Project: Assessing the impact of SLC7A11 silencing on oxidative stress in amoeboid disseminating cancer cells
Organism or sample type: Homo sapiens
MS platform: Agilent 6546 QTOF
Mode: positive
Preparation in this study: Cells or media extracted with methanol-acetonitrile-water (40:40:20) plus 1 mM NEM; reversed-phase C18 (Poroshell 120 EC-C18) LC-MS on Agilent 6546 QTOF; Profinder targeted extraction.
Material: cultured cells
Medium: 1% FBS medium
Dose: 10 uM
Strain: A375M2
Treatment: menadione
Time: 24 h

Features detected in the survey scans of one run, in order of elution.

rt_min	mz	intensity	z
11.54	103.053	2.6e4	-
11.54	130.063	2.5e4	-
11.54	132.079	2.4e4	-
11.54	146.058	2.3e4	-
11.54	158.082	2.0e4	-
11.54	144.079	1.5e4	-
11.54	117.056	1.5e4	-
11.54	146.095	1.0e4	-
11.54	104.048	9.8e3	-
11.54	107.048	8.5e3	-
11.56	299.106	2.3e4	-
11.81	1431.899	7.3e3	-
11.82	176.968	6.8e3	-
11.84	1471.448	7.0e3	-
11.87	324.046	2.5e4	-
11.87	1050.306	9.3e3	-
11.87	1200.130	7.6e3	-
11.89	1120.389	1.1e4	-
11.89	1121.715	1.0e4	-
11.89	1120.252	9.2e3	-
11.89	1120.453	8.8e3	-
11.89	1200.412	8.7e3	-
11.89	1121.916	8.5e3	-
11.89	1050.435	8.4e3	-
11.89	1121.985	7.3e3	-
11.89	1294.370	6.9e3	-
11.91	1051.863	7.9e3	-
11.91	1051.671	7.6e3	-
11.92	162.125	1.8e4	-
11.92	1128.658	7.5e3	-
11.94	1538.876	6.5e3	-
11.97	390.875	6.6e3	-
11.99	195.109	1.2e4	-
12.02	130.063	3.6e4	-
12.02	104.047	3.4e4	-
12.02	126.053	3.3e4	-
12.02	146.094	2.8e4	-
12.02	117.055	1.7e4	-
12.02	129.067	1.5e4	-
12.02	505.037	1.2e4	-
12.02	172.073	1.2e4	-
12.02	263.134	1.2e4	-
12.02	203.114	1.0e4	-
12.02	105.042	8.0e3	-
12.02	131.047	7.5e3	-
12.02	299.105	6.4e3	-
12.04	372.147	1.8e4	-
12.04	574.276	1.4e4	-
12.04	329.077	1.2e4	-
12.04	107.047	1.0e4	-
12.19	331.203	1.0e4	-
12.19	934.830	5.6e3	-
12.24	877.136	6.3e3	-
12.26	944.452	9.9e3	-
12.26	885.920	6.2e3	-
12.27	992.731	8.5e3	-
12.27	944.375	7.3e3	-
12.29	176.968	6.4e3	-
12.31	377.212	1.2e4	-
12.31	925.986	1.1e4	-
12.31	1002.980	1.1e4	-
12.31	944.299	7.8e3	-
12.31	1023.072	6.5e3	-
12.32	1003.067	9.7e3	-
12.32	926.144	9.6e3	-
12.32	1003.317	8.7e3	-
12.34	1003.241	1.0e4	-
12.34	1003.159	9.6e3	-
12.34	926.220	8.3e3	-
12.34	926.067	7.5e3	-
12.36	318.137	1.7e4	-
12.36	947.755	1.1e4	-
12.36	1094.169	8.0e3	-
12.37	1138.803	2.3e4	-
12.37	931.388	2.3e4	-
12.37	1155.473	2.3e4	-
12.37	933.025	1.8e4	-
12.37	1282.525	1.8e4	2
12.37	1042.123	1.5e4	-
12.37	854.022	1.5e4	-
12.37	229.137	1.4e4	-
12.37	852.527	1.4e4	-
12.37	933.657	1.4e4	-
12.37	1042.522	1.3e4	-
12.37	1459.751	1.2e4	1
12.37	1485.477	1.2e4	-
12.37	1160.021	1.1e4	-
12.37	1283.539	1.1e4	-
12.37	1285.776	9.6e3	-
12.37	1028.818	9.5e3	-
12.37	1160.464	9.3e3	-
12.37	1044.019	9.3e3	-
12.37	1158.243	9.1e3	-
12.37	1140.710	9.1e3	-
12.37	1045.918	8.9e3	-
12.37	932.113	8.4e3	-
12.37	1302.402	7.9e3	2
12.39	1024.526	3.6e4	-
12.39	1460.176	3.6e4	-
12.39	931.661	3.5e4	-
